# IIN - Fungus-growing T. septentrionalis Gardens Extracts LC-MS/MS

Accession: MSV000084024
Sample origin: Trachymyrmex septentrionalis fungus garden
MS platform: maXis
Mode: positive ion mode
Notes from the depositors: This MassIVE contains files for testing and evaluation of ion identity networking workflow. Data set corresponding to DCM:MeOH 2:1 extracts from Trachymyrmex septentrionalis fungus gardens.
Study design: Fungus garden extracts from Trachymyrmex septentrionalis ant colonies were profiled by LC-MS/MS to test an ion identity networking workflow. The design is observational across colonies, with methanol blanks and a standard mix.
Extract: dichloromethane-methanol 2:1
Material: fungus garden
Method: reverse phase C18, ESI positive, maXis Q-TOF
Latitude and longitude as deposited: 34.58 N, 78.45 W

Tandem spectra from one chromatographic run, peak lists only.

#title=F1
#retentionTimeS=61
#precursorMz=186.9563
#Peak m/z,abundance
96.9622,11.6
97.9679,24.0
98.9633,9.3
99.9682,5.8
100.9328,72.5
100.9584,13.8
101.9397,12.9
101.9642,4.7
107.9508,9.3
113.9643,27.4
114.9737,10.7
116.9223,8.9
116.9723,24.6
117.9360,12.7
117.9765,10.6
118.9419,100.0
118.9680,31.2
119.9533,5.0
119.9792,5.6
122.9429,5.7
125.9591,9.5
126.9697,12.1
128.9392,64.7
133.9671,4.6
135.9454,18.6
136.9532,36.5
138.9553,4.7
144.9197,11.1
145.9278,7.1
146.9608,10.0
147.0930,4.7
150.9663,5.4
153.9556,9.9
154.9658,15.6
163.9375,7.5
181.9544,7.9

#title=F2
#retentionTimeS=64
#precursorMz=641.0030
#Peak m/z,abundance
319.7124,13.5
331.9196,7.6
380.1508,7.9
452.7106,6.8
456.9932,8.7
487.9186,8.4
491.0582,8.2
579.7659,10.8
601.3747,9.3
602.0264,100.0
602.4484,4.3
603.0298,14.9
616.0440,7.9
619.9122,7.8
622.0205,7.6
641.0048,12.5

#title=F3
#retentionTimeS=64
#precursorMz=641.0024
#Peak m/z,abundance
249.9568,10.5
282.2234,5.7
293.3666,11.4
334.9474,7.6
358.0264,8.6
421.9782,9.5
452.1843,8.6
476.9822,6.5
516.9147,7.9
533.8347,7.1
540.0057,8.4
541.0083,13.1
562.0079,4.5
572.0421,13.1
582.0292,11.7
583.0394,5.7
602.0269,100.0
602.0782,13.3
602.9520,7.7
603.0302,25.3
603.1910,15.0
615.0682,9.8
622.0237,12.7
623.8731,9.1
631.4990,20.5
640.9991,27.4

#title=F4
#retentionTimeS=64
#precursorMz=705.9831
#Peak m/z,abundance
238.0638,13.9
304.8969,12.7
347.8876,6.2
393.9654,15.0
397.2247,13.3
415.9261,9.5
460.7404,11.5
492.9607,12.7
501.5811,8.3
530.7783,15.3
540.0089,6.7
582.0155,6.7
582.0764,9.3
602.0247,36.3
622.0389,13.3
623.0480,8.1
643.9169,7.4
644.0129,100.0
645.0411,6.7
645.5212,6.9
646.3229,5.9
649.0112,6.7
659.9835,10.5
668.0573,10.0
685.9543,22.7
685.9977,14.6
690.0155,13.8
705.9735,45.6

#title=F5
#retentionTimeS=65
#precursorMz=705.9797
#Peak m/z,abundance
174.1109,13.4
286.8449,6.3
352.0559,15.2
394.9826,6.3
395.1017,5.4
395.8152,7.2
529.4910,7.1
539.0577,8.6
540.0235,13.7
579.9786,10.1
582.0121,29.8
602.0203,46.4
603.0281,11.5
616.8442,8.4
622.0361,8.8
628.9439,5.2
630.2425,10.6
644.0034,100.0
646.6514,4.0
647.0118,5.8
678.2629,4.6
679.9808,9.1
685.9731,17.7
686.3021,8.8
690.0046,4.1
705.9802,74.4

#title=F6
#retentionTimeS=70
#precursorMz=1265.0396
#Peak m/z,abundance
199.0521,13.6
470.1639,15.9
539.7276,6.9
570.4141,13.6
585.9519,12.0
606.7308,10.6
640.9217,13.0
643.8862,19.9
644.0016,100.0
644.6304,7.5
644.7528,5.1
645.0162,51.4
646.0720,7.1
648.8302,5.1
663.7636,8.3
808.4785,21.9
808.7134,7.7
1092.3699,5.5
1113.8167,5.7

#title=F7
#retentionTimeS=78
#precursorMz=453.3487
#Peak m/z,abundance
100.1110,42.8
144.0768,18.0
198.1853,16.6
227.1759,100.0
228.1847,32.4
249.1520,16.0
367.2543,9.8
443.9225,6.1
450.2751,14.1

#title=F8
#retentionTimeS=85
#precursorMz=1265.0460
#Peak m/z,abundance
283.1057,10.1
513.0874,11.7
538.7781,10.0
566.7836,9.1
570.6934,10.1
644.0076,100.0
644.1006,13.1
645.0046,32.5
706.7394,7.1
991.7411,7.9
1106.7452,7.6
1158.3827,4.9
1213.6886,5.6

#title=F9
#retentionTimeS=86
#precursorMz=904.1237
#Peak m/z,abundance
216.9279,7.2
232.8903,8.6
263.1208,12.3
280.1288,12.6
283.1026,16.5
283.1269,15.4
479.6876,4.3
514.4207,6.7
522.4613,10.4
537.8516,17.0
539.8985,5.4
561.9675,6.1
611.0240,5.0
614.8717,6.2
622.0255,14.6
644.0179,100.0
645.0093,26.4
673.8515,7.4
699.6820,6.2
738.9454,13.8
764.7338,5.8
838.6014,8.3
845.2399,7.4
863.2342,7.4

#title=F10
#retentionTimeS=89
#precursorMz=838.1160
#Peak m/z,abundance
144.0761,24.6
194.9608,7.0
210.8806,9.5
217.0957,24.0
218.0652,11.6
218.1065,8.8
274.9257,3.2
299.0612,7.2
449.9254,4.7
461.9706,5.4
476.9983,3.2
523.1437,5.9
553.8066,7.3
558.0559,6.8
602.0141,9.2
609.9656,3.4
616.1067,2.9
620.3389,8.3
621.9263,7.8
622.0253,100.0
622.4294,3.9
622.9291,8.3
623.0299,7.7
626.4504,2.7
644.0054,10.1
675.0353,4.0
675.9818,7.1
695.9757,4.3
705.9749,6.6
760.0068,5.7
775.2088,5.1
781.6086,5.1

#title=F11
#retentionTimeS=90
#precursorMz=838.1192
#Peak m/z,abundance
144.0802,28.2
156.0767,2.4
217.1029,12.1
219.0578,3.3
384.9502,1.8
540.0071,3.0
558.0092,2.7
622.0283,100.0
622.9589,2.3
623.0256,12.3
623.4960,1.3
624.0450,1.7
626.8038,2.2
644.0155,10.2
645.0164,3.4
645.0611,1.2
650.8653,2.0
655.9285,2.3
688.7209,1.7
695.9427,1.3
705.9881,2.2
711.9727,2.7

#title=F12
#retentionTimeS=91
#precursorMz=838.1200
#Peak m/z,abundance
144.0804,14.7
145.0661,2.7
166.9693,3.4
173.1049,3.0
217.0976,25.8
218.1083,2.6
219.1261,2.7
232.9238,2.5
345.0177,3.2
386.9419,2.8
539.9706,2.5
540.0089,6.9
558.0071,2.3
620.7087,1.8
621.9029,2.0
622.0295,100.0
622.2894,2.9
623.0266,21.6
624.0402,2.5
626.8485,1.3
644.0134,10.5
644.0541,4.1
645.0174,1.6
683.9657,1.5
699.9925,2.5
702.8230,1.6
710.1548,3.4
710.8986,2.7
819.9197,2.1

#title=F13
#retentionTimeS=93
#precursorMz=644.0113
#Peak m/z,abundance
202.9742,13.9
217.0836,8.0
246.1252,8.7
309.9542,4.9
331.9543,10.6
357.0383,17.1
375.9324,10.2
378.9286,9.5
388.0803,6.4
415.9777,9.2
428.1686,11.7
432.9690,11.2
437.0890,8.2
449.9464,7.9
453.0014,8.2
455.9837,33.3
477.9801,7.4
480.3463,4.9
498.0028,4.5
520.0088,12.6
522.9966,12.1
542.0016,11.7
562.0035,22.9
582.0175,11.1
599.9388,9.5
602.0245,69.0
620.9598,9.5
641.1861,6.7
644.0051,100.0

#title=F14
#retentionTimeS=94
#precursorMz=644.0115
#Peak m/z,abundance
185.0562,9.1
256.1264,11.5
260.9285,8.0
273.9189,8.0
288.9250,9.4
295.3097,4.4
312.9530,10.2
318.9319,10.2
326.9044,12.4
327.1157,13.0
370.8749,6.3
390.0276,16.3
394.9632,6.9
434.7565,9.4
437.3573,4.2
477.9948,8.0
507.8769,9.4
516.7254,8.5
517.9957,13.3
555.9611,12.1
575.6948,7.7
581.9944,13.0
582.0517,10.4
584.9066,8.8
601.4558,6.3
602.0267,21.2
603.0140,12.4
617.9413,8.5
619.0400,10.7
637.9789,4.7
639.9698,22.3
641.9827,12.6
644.0157,100.0

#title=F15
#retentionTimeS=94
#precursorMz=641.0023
#Peak m/z,abundance
310.9269,8.0
332.9271,5.5
349.0079,8.3
376.9541,9.4
389.1696,9.0
424.9192,9.1
448.7617,5.3
448.9963,10.4
463.8950,5.9
482.8379,7.9
486.7003,4.4
493.9035,8.7
500.0502,6.7
502.8327,7.8
539.9941,4.1
541.9870,6.7
600.0024,4.8
602.0204,100.0
603.0298,21.1
606.1004,5.1
622.0356,7.0
636.0663,4.4
637.9971,6.3

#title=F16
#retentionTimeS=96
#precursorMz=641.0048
#Peak m/z,abundance
331.2030,8.2
444.9431,10.2
455.9809,12.2
497.1141,10.9
516.0881,12.0
517.9592,8.2
518.0084,15.7
538.0036,12.5
541.0115,8.9
560.9089,10.9
577.9232,13.7
582.0439,14.9
582.0868,7.2
602.0268,100.0
602.9127,4.7
603.0236,28.3
604.0215,8.5
604.9866,11.2
624.0068,6.9

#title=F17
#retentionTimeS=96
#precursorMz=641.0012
#Peak m/z,abundance
164.1894,11.9
255.1858,9.6
280.9785,12.6
287.9473,8.9
329.0753,5.9
453.0622,12.4
454.9609,8.1
458.0948,6.2
460.8873,4.6
518.7904,7.6
519.9947,7.1
520.1356,7.1
522.6393,5.2
533.7338,4.6
540.0003,6.7
541.0029,6.8
547.0688,6.2
563.0680,9.5
563.2725,9.5
581.7629,7.5
582.0140,8.2
583.0206,5.2
602.0159,100.0
603.0236,41.7
613.2374,4.0
618.0145,7.8
641.0006,35.1

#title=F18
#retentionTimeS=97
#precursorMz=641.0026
#Peak m/z,abundance
186.9581,6.4
278.1326,7.1
282.9148,5.1
328.9928,9.9
334.0169,8.9
392.9728,9.7
460.9854,8.0
472.4379,5.2
529.2337,4.3
547.1613,4.3
548.9540,5.6
562.0234,5.5
576.2729,4.7
582.0145,4.1
583.0149,8.1
598.9299,7.8
602.0227,100.0
602.0815,5.3
603.0344,32.1
624.0140,2.9
638.9798,5.9

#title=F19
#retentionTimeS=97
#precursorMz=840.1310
#Peak m/z,abundance
144.0774,9.5
217.0960,6.9
360.8395,5.2
443.2072,11.7
450.8661,5.9
510.7290,7.6
539.9291,6.2
587.4093,4.7
596.6325,6.1
602.0300,11.4
621.8969,10.7
622.0353,100.0
623.0316,6.5
624.0275,7.4
644.0140,49.0
644.8221,5.0
645.0271,24.8
646.0023,5.5
664.8804,5.9
734.8746,5.0
827.8192,8.0

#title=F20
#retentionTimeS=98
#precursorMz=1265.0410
#Peak m/z,abundance
467.1261,7.2
481.7348,8.8
514.8832,12.1
531.8837,18.2
546.9428,6.3
551.7527,7.6
582.7372,10.5
603.1976,6.0
609.4089,11.2
622.0263,10.2
643.9449,10.1
644.0075,100.0
645.0166,28.0
647.1268,5.2
770.2090,12.0
773.3759,7.2
790.0251,11.0
801.1390,13.5
826.8528,6.6
867.4978,11.5
916.6530,8.6
924.9601,5.5
933.6053,12.4
1056.2759,13.2
1121.7896,4.9

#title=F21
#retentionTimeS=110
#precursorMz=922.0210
#Peak m/z,abundance
171.1003,32.1
228.1122,16.6
260.9454,14.3
299.8688,9.8
336.7990,8.8
422.9764,11.5
506.5104,16.4
547.8693,13.0
560.8755,15.9
564.0986,12.8
621.9873,12.8
680.0964,13.0
694.0132,12.0
700.7734,8.2
717.8870,8.8
719.0060,6.5
789.9954,5.0
797.6031,6.9
831.7266,13.6
860.8923,12.6
866.9703,7.6
875.9330,8.0
922.0135,100.0

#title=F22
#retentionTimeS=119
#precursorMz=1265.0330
#Peak m/z,abundance
140.0669,14.9
281.1038,8.5
430.9958,4.3
478.8976,11.2
503.0977,13.9
543.0447,10.5
561.6708,6.0
569.2505,14.7
585.0359,7.7
600.0035,7.5
611.7930,10.9
622.0249,24.2
643.9274,7.5
644.0115,100.0
644.8179,5.5
645.0137,24.7
647.3940,4.8
747.8217,6.7
877.3898,15.9
908.6946,6.0
942.8726,10.7
950.6258,12.0
953.1388,7.0

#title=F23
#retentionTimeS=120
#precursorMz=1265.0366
#Peak m/z,abundance
165.0642,10.5
225.0384,7.6
358.1323,4.7
408.1168,9.0
517.2013,7.1
529.7156,4.7
557.0494,4.4
559.0362,6.7
575.7637,10.4
593.8606,3.6
604.6841,4.2
606.6290,4.8
644.0114,100.0
644.2934,6.0
645.0582,6.4
729.4312,6.1
776.1362,3.2
846.3065,11.5
848.8751,4.1
865.7706,4.1
1038.9015,3.6
1081.9868,3.1
1089.5109,6.1
1175.9258,4.0

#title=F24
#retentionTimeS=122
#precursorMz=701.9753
#Peak m/z,abundance
204.0224,16.1
343.0827,21.7
424.0468,12.9
432.9714,7.5
468.2497,8.6
487.7968,12.1
561.7026,12.1
582.0334,13.4
599.9547,9.0
602.0212,7.1
602.3474,8.3
620.8937,5.4
623.0192,10.9
623.0405,14.6
637.9818,10.4
644.0088,100.0
644.9876,9.6
657.9856,9.2
697.9756,10.2

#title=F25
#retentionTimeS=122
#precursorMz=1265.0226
#Peak m/z,abundance
330.8071,5.6
432.4141,8.7
515.8145,9.4
519.9377,9.9
576.8730,8.3
640.8730,5.0
641.5174,7.0
644.0103,100.0
644.1243,10.3
645.0085,12.1
647.0267,3.5
661.9818,9.8
722.9434,6.4
938.7380,7.3
980.6679,8.3
1036.6152,6.2
1099.0927,4.4
1103.7942,6.2
1134.9218,4.0
1169.4346,4.6

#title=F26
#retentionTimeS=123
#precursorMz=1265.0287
#Peak m/z,abundance
144.0694,10.3
446.7259,6.6
458.9095,8.2
487.6898,12.7
522.8053,10.1
549.5966,8.4
549.9069,6.5
559.8056,6.5
573.7654,10.9
622.0309,7.0
639.9413,6.6
643.9541,10.3
644.0203,100.0
645.0301,5.0
645.9579,11.9
646.0149,8.5
811.3433,7.0
831.3317,5.0
926.6975,3.8
966.8751,11.4
1005.6664,6.8
1035.7512,3.6
1248.7196,7.3

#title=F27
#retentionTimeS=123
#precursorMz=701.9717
#Peak m/z,abundance
182.0826,6.8
362.8725,9.8
367.8824,9.4
454.9127,9.0
470.7563,5.9
477.2682,9.6
560.8112,12.2
562.0197,7.1
582.0249,14.8
602.0288,26.8
644.0148,100.0
644.1371,12.6
685.8495,6.5
685.9711,20.8
690.2047,4.6

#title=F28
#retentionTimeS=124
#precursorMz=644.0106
#Peak m/z,abundance
371.9977,13.8
397.9576,8.6
434.9381,6.7
455.9813,5.1
480.7570,7.1
489.0351,6.4
497.9980,7.1
500.9209,10.9
518.9962,7.9
522.9941,6.1
538.0054,8.0
540.0320,4.2
541.9909,10.7
560.3510,6.3
582.0046,8.3
602.0266,100.0
603.0186,9.5
604.0350,10.1
608.9034,7.6
619.9323,9.1
622.0360,10.4
638.2242,4.2
640.9870,8.8
644.0146,49.7

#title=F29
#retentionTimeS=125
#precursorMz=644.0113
#Peak m/z,abundance
156.0522,4.8
308.9336,4.6
333.9537,3.8
338.8264,4.3
374.9714,5.8
464.9536,6.9
477.9787,5.7
478.9504,3.7
501.8373,5.1
517.9933,5.4
519.9931,6.8
537.9968,4.9
542.0071,4.0
543.1903,5.0
561.9889,4.5
582.0163,9.5
601.9086,4.6
602.0277,44.4
617.9662,5.7
640.9889,3.5
641.9932,6.9
644.0084,100.0

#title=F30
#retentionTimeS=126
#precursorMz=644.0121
#Peak m/z,abundance
231.8615,8.2
332.0041,7.0
333.0653,10.9
387.8347,9.6
432.8858,10.6
435.0402,12.2
448.0910,7.7
450.8802,8.8
455.9876,7.5
458.0134,8.0
475.9991,6.9
492.9415,10.7
518.0012,20.6
522.0064,6.2
559.9531,9.6
568.8802,9.4
583.0486,9.3
601.9180,13.9
602.0170,74.6
602.0655,26.1
603.0299,6.4
637.9758,6.2
640.8588,6.1
640.9978,8.3
644.0176,100.0

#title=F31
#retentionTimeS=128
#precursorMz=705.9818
#Peak m/z,abundance
326.8490,12.3
338.1134,13.0
369.9067,7.5
380.9908,11.9
441.1202,7.3
474.9614,8.7
487.9174,7.3
515.9870,11.3
541.7611,9.6
571.9550,10.1
582.0289,12.5
602.0261,56.0
603.0081,8.2
603.0443,10.1
617.9260,8.5
622.0400,29.5
639.7453,5.3
644.0132,74.8
645.0046,21.5
665.1386,11.4
665.9489,8.2
666.1092,7.2
685.9764,25.2
705.9766,100.0

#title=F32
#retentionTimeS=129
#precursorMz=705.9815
#Peak m/z,abundance
297.0276,4.2
411.2446,6.5
453.2841,7.0
512.9113,7.0
539.9848,7.9
541.9959,5.6
552.8328,8.4
573.9671,7.5
576.3656,9.4
582.0112,7.4
584.0341,5.9
602.0234,100.0
602.1995,7.0
602.7597,8.1
603.0095,5.9
603.0488,8.2
604.0522,3.7
619.9723,5.3
622.0349,17.7
632.9924,7.2
641.0067,5.4
644.0157,55.6
645.0481,4.2
679.9865,7.0
685.9851,5.8
705.9853,52.4

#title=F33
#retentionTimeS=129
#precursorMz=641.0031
#Peak m/z,abundance
334.9438,6.8
376.0401,8.8
388.8571,7.6
408.7446,7.6
413.2608,6.7
429.2152,6.4
443.9161,5.8
450.0521,5.4
474.9302,6.4
482.8219,11.9
499.9900,5.1
501.0738,8.2
532.8443,4.5
538.0034,7.6
540.0496,6.4
549.9845,7.0
562.0011,4.4
563.7642,6.3
582.0137,13.8
602.0236,100.0
603.0128,18.1
619.9701,6.8
640.9943,14.7

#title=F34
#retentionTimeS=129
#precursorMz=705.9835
#Peak m/z,abundance
253.2472,5.1
395.9560,6.2
434.7348,7.9
439.9228,4.0
518.0107,4.4
534.1902,9.2
537.9939,6.6
562.1984,11.4
582.0095,10.7
583.9519,4.9
590.9598,4.5
602.0162,41.9
603.0346,6.7
603.9953,7.0
618.9789,10.8
622.0298,13.8
644.0135,100.0
645.0103,15.5
645.9626,5.2
657.9428,6.3
659.0149,6.8
665.9803,8.5
677.9903,6.2
685.9677,37.8
686.9595,7.8
703.2454,8.5
705.9776,52.9

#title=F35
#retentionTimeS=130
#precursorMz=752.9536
#Peak m/z,abundance
177.0193,18.0
296.9361,14.1
298.8245,17.1
333.9717,14.9
381.9987,18.4
439.9977,7.3
446.2415,10.4
470.9909,13.5
491.9408,11.6
519.9898,8.0
540.0167,9.8
541.7203,7.3
542.8671,14.1
598.9908,17.7
602.0208,18.6
605.0959,9.4
610.7077,8.0
619.9826,21.6
622.0347,9.8
627.0205,18.8
644.0103,15.7
659.9493,10.4
682.0277,13.7
685.9811,12.5
695.9406,10.6
705.8947,13.7
705.9871,100.0
706.9775,16.5
707.0311,14.3
708.0060,10.4
711.9288,19.4
712.0490,12.0
724.9987,9.4
729.9177,11.8
731.9605,13.7
738.8400,11.6

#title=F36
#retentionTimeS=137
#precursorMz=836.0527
#Peak m/z,abundance
170.2062,2.1
213.8454,1.2
215.0278,100.0
216.0274,13.0
217.0256,12.8
254.8887,1.2
518.1509,2.2
595.1707,1.5
622.0327,2.0
644.0133,1.7
648.9919,1.8
660.0425,1.3
661.0426,1.8
752.9816,1.4

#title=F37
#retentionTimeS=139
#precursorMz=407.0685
#Peak m/z,abundance
124.0556,5.9
152.0416,5.9
159.0466,10.1
177.9713,8.4
205.0751,6.7
215.0316,100.0
216.0314,9.4
217.0313,6.9
217.0561,11.9
230.8810,5.8
241.9758,4.5
265.1511,5.5
301.8099,5.5
323.2220,10.6
341.2445,3.7
359.2454,5.0
385.0249,5.9
389.9410,3.7

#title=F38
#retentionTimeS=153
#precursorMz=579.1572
#Peak m/z,abundance
128.0653,16.6
238.0668,11.6
279.0883,13.9
292.8340,9.8
301.0723,100.0
302.0725,17.0
303.0801,19.3
304.0234,10.0
314.1750,12.7
317.0361,26.4
318.0362,23.9
328.9171,11.6
375.1350,9.1
379.1638,10.2
380.2025,9.6
395.0001,12.3
409.1037,7.9
431.1399,11.0
499.0374,6.5
532.9485,18.9
533.0587,5.0
557.2262,6.4

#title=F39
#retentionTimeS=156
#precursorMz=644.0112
#Peak m/z,abundance
141.9840,14.2
186.9612,14.4
188.0363,4.9
229.9800,11.6
250.9804,13.7
290.0101,16.1
292.9159,11.8
299.1841,19.2
351.9666,8.5
359.1331,8.7
371.0663,15.6
378.8213,8.7
393.9849,8.9
413.9653,9.7
446.9568,13.3
455.9692,13.7
478.8150,5.7
479.9870,9.3
489.8586,6.5
522.0053,9.3
528.2333,8.9
540.0218,19.7
561.9948,11.0
581.9440,10.1
582.0247,36.1
601.9268,20.1
602.0177,100.0
602.0885,12.3
603.0208,27.7
604.0197,12.5
618.9506,15.2
622.0164,11.0
631.0015,12.5
637.9723,9.1
644.0057,46.5

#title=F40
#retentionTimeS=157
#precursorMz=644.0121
#Peak m/z,abundance
123.9934,10.8
139.0511,21.2
172.9895,8.6
186.9381,6.1
215.9775,10.6
232.9253,12.9
266.9248,13.0
285.9577,12.0
286.9506,14.6
298.9666,8.0
301.1400,9.7
309.9479,7.7
331.9779,11.7
335.1584,9.9
363.0430,10.2
372.9121,8.9
393.9711,8.8
402.2001,5.3
441.8914,5.8
455.9857,5.5
462.2480,9.2
476.0089,6.4
477.7399,11.8
518.0106,13.2
526.7612,6.7
537.9988,9.9
540.0139,16.2
541.9781,9.9
554.7711,8.5
561.9940,12.9
564.0187,6.7
595.7462,8.2
596.0092,6.8
602.0271,100.0
603.0344,9.4
644.0046,63.6
